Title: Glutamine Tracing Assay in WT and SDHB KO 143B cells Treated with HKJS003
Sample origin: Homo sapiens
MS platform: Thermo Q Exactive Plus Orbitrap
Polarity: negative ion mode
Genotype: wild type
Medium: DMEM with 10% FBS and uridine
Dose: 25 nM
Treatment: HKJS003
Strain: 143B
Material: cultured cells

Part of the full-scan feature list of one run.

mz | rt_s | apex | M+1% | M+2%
215.093 | 500 | 1.2e5 | - | -
234.072 | 500 | 7.6e4 | - | -
227.001 | 500 | 5.5e4 | - | -
515.151 | 501 | 6.9e4 | - | -
158.071 | 502 | 1.8e5 | - | -
200.057 | 502 | 1.8e5 | - | -
235.075 | 502 | 1.7e5 | - | -
343.109 | 502 | 1.5e5 | - | -
480.203 | 502 | 1.5e5 | - | -
99.044 | 502 | 1.4e5 | - | -
149.035 | 502 | 1.1e5 | - | -
507.151 | 502 | 1.1e5 | - | -
126.055 | 502 | 1.0e5 | - | -
266.089 | 502 | 8.1e4 | - | -
270.100 | 502 | 6.8e4 | - | -
234.099 | 502 | 6.6e4 | - | -
256.121 | 502 | 5.0e4 | - | -
164.046 | 503 | 2.8e5 | - | -
150.030 | 503 | 2.1e5 | - | -
137.046 | 503 | 2.0e5 | - | -
232.059 | 503 | 1.7e5 | - | -
211.073 | 503 | 1.7e5 | - | -
152.134 | 503 | 1.6e5 | - | -
98.035 | 503 | 1.5e5 | - | -
117.045 | 503 | 1.4e5 | - | -
326.038 | 503 | 1.3e5 | - | -
176.082 | 503 | 1.2e5 | - | -
115.050 | 503 | 1.2e5 | - | -
136.056 | 503 | 1.1e5 | - | -
141.030 | 503 | 1.1e5 | - | -
148.062 | 503 | 1.0e5 | - | -
318.088 | 503 | 1.0e5 | - | -
143.035 | 503 | 1.0e5 | - | -
207.088 | 503 | 9.6e4 | - | -
112.998 | 503 | 9.6e4 | - | -
201.089 | 503 | 8.9e4 | - | -
147.069 | 503 | 8.8e4 | - | -
72.992 | 503 | 7.9e4 | - | -
169.086 | 503 | 7.6e4 | - | -
319.085 | 503 | 6.8e4 | - | -
236.073 | 503 | 6.2e4 | - | -
254.116 | 503 | 5.7e4 | - | -
474.132 | 503 | 1.1e5 | - | -
94.003 | 505 | 3.3e5 | - | -
76.003 | 505 | 3.3e5 | - | -
113.035 | 505 | 2.6e5 | - | -
171.042 | 505 | 2.0e5 | - | -
466.124 | 505 | 1.9e5 | 16 | -
115.014 | 505 | 1.7e5 | - | -
502.198 | 505 | 1.6e5 | - | -
169.097 | 505 | 1.4e5 | - | -
84.019 | 505 | 1.2e5 | - | -
159.102 | 505 | 1.2e5 | - | -
177.041 | 505 | 1.2e5 | - | -
326.131 | 505 | 1.1e5 | - | -
153.030 | 505 | 1.0e5 | - | -
173.118 | 505 | 9.9e4 | - | -
113.060 | 505 | 9.8e4 | - | -
494.190 | 505 | 7.5e4 | - | -
335.053 | 505 | 7.1e4 | - | -
313.072 | 505 | 6.4e4 | - | -
340.070 | 505 | 5.0e4 | - | -
163.051 | 506 | 1.4e5 | - | -
127.075 | 506 | 1.2e5 | - | -
145.086 | 506 | 9.4e4 | - | -
369.132 | 506 | 8.6e4 | - | -
94.992 | 506 | 7.0e4 | - | -
183.138 | 506 | 5.1e4 | - | -
363.119 | 506 | 1.1e5 | - | -
368.135 | 506 | 1.0e5 | - | -
341.109 | 506 | 9.5e4 | - | -
349.117 | 506 | 5.5e4 | - | -
103.998 | 507 | 8.6e4 | - | -
116.042 | 507 | 8.3e4 | - | -
91.039 | 507 | 7.9e4 | - | -
147.076 | 507 | 6.5e4 | - | -
287.982 | 507 | 5.6e4 | - | -
227.992 | 507 | 5.6e4 | - | -
292.999 | 507 | 5.1e4 | - | -
453.074 | 508 | 5.4e4 | - | -
111.044 | 509 | 1.1e5 | - | -
175.024 | 509 | 8.1e4 | - | -
437.105 | 509 | 8.1e4 | - | -
268.096 | 509 | 5.1e4 | - | -
431.092 | 510 | 2.4e5 | 23 | 17
263.080 | 510 | 1.9e5 | - | -
141.091 | 510 | 1.1e5 | - | -
74.992 | 510 | 1.0e5 | - | -
199.133 | 510 | 9.4e4 | - | -
172.957 | 510 | 8.5e4 | - | -
153.091 | 510 | 7.6e4 | - | -
266.083 | 512 | 1.0e5 | - | -
264.083 | 512 | 7.7e4 | - | -
90.970 | 512 | 7.4e4 | - | -
321.131 | 512 | 6.8e4 | - | -
657.127 | 512 | 5.8e4 | - | -
333.076 | 513 | 2.9e5 | - | -
640.161 | 513 | 2.2e5 | - | -
262.070 | 513 | 1.7e5 | - | -
100.984 | 513 | 1.1e5 | - | -
639.153 | 513 | 5.7e4 | - | -
265.085 | 513 | 1.1e5 | - | -
116.024 | 514 | 3.3e5 | - | -
196.062 | 514 | 2.6e5 | - | -
117.020 | 514 | 2.6e5 | - | -
123.019 | 514 | 2.4e5 | - | -
147.030 | 514 | 2.2e5 | - | -
132.019 | 514 | 1.9e5 | - | -
334.072 | 514 | 1.8e5 | - | -
166.017 | 514 | 1.4e5 | - | -
243.062 | 514 | 1.2e5 | - | -
219.088 | 514 | 1.1e5 | - | -
338.067 | 514 | 1.1e5 | - | -
225.099 | 514 | 1.0e5 | - | -
113.060 | 514 | 9.5e4 | - | -
123.030 | 514 | 9.2e4 | - | -
213.149 | 514 | 8.7e4 | - | -
246.100 | 514 | 8.7e4 | - | -
97.003 | 514 | 8.6e4 | - | -
282.111 | 514 | 8.1e4 | - | -
239.069 | 514 | 7.5e4 | - | -
254.105 | 514 | 7.2e4 | - | -
238.073 | 514 | 7.0e4 | - | -
195.033 | 514 | 6.3e4 | - | -
250.085 | 514 | 6.3e4 | - | -
238.085 | 514 | 6.2e4 | - | -
242.069 | 514 | 5.3e4 | - | -
344.081 | 514 | 5.0e4 | - | -
646.175 | 515 | 9.0e4 | 57 | -
406.002 | 515 | 8.3e4 | - | -
645.177 | 515 | 7.5e4 | - | -
652.300 | 515 | 7.1e4 | - | -
305.046 | 515 | 6.0e4 | - | -
663.139 | 515 | 5.2e4 | - | -
214.073 | 516 | 3.0e5 | - | -
201.078 | 516 | 2.8e5 | - | -
618.253 | 516 | 2.7e5 | - | -
200.094 | 516 | 2.3e5 | - | -
156.056 | 516 | 2.3e5 | - | -
641.159 | 516 | 2.2e5 | 31 | -
613.161 | 516 | 2.2e5 | - | -
309.069 | 516 | 2.0e5 | - | -
199.062 | 516 | 2.0e5 | - | -
635.144 | 516 | 1.9e5 | 62 | -
159.030 | 516 | 1.8e5 | - | -
203.093 | 516 | 1.8e5 | - | -
158.035 | 516 | 1.8e5 | - | -
162.078 | 516 | 1.8e5 | - | -
314.094 | 516 | 1.7e5 | - | -
174.078 | 516 | 1.6e5 | - | -
164.082 | 516 | 1.6e5 | - | -
191.093 | 516 | 1.6e5 | - | -
140.046 | 516 | 1.5e5 | - | -
199.073 | 516 | 1.5e5 | - | -
614.161 | 516 | 1.5e5 | 35 | 29
126.030 | 516 | 1.4e5 | - | -
185.046 | 516 | 1.4e5 | - | -
162.030 | 516 | 1.3e5 | - | -
637.286 | 516 | 1.2e5 | - | -
624.192 | 516 | 1.1e5 | 53 | -
217.073 | 516 | 1.1e5 | - | -
638.284 | 516 | 1.0e5 | - | -
197.083 | 516 | 1.0e5 | - | -
115.029 | 516 | 9.9e4 | - | -
218.104 | 516 | 9.8e4 | - | -
304.061 | 516 | 8.5e4 | - | -
180.077 | 516 | 8.3e4 | - | -
273.093 | 516 | 7.9e4 | - | -
220.084 | 516 | 7.8e4 | - | -
271.095 | 516 | 7.8e4 | - | -
83.013 | 516 | 7.4e4 | - | -
256.096 | 516 | 6.9e4 | - | -
124.039 | 516 | 6.6e4 | - | -
256.085 | 516 | 6.3e4 | - | -
245.079 | 516 | 5.6e4 | - | -
253.121 | 516 | 5.6e4 | - | -
234.100 | 516 | 5.5e4 | - | -
412.017 | 516 | 5.4e4 | - | -
296.942 | 516 | 5.3e4 | - | -
240.100 | 516 | 5.2e4 | - | -
228.099 | 516 | 5.2e4 | - | -
225.149 | 516 | 5.1e4 | - | -
618.179 | 516 | 2.9e5 | - | -
646.285 | 516 | 1.1e5 | 49 | -
222.078 | 516 | 8.9e4 | - | -
259.095 | 516 | 8.6e4 | - | -
609.254 | 516 | 6.8e4 | - | -
411.019 | 516 | 5.6e4 | - | -
638.152 | 516 | 5.4e4 | - | -
617.170 | 516 | 5.4e4 | - | -
662.142 | 516 | 5.0e4 | - | -
277.106 | 517 | 2.9e5 | - | -
619.176 | 517 | 2.2e5 | 44 | 26
152.534 | 517 | 1.7e5 | - | -
623.270 | 517 | 1.6e5 | - | -
143.045 | 517 | 1.2e5 | - | -
254.079 | 517 | 1.0e5 | - | -
343.084 | 517 | 7.5e4 | - | -
257.080 | 517 | 7.3e4 | - | -
276.102 | 517 | 5.9e4 | - | -
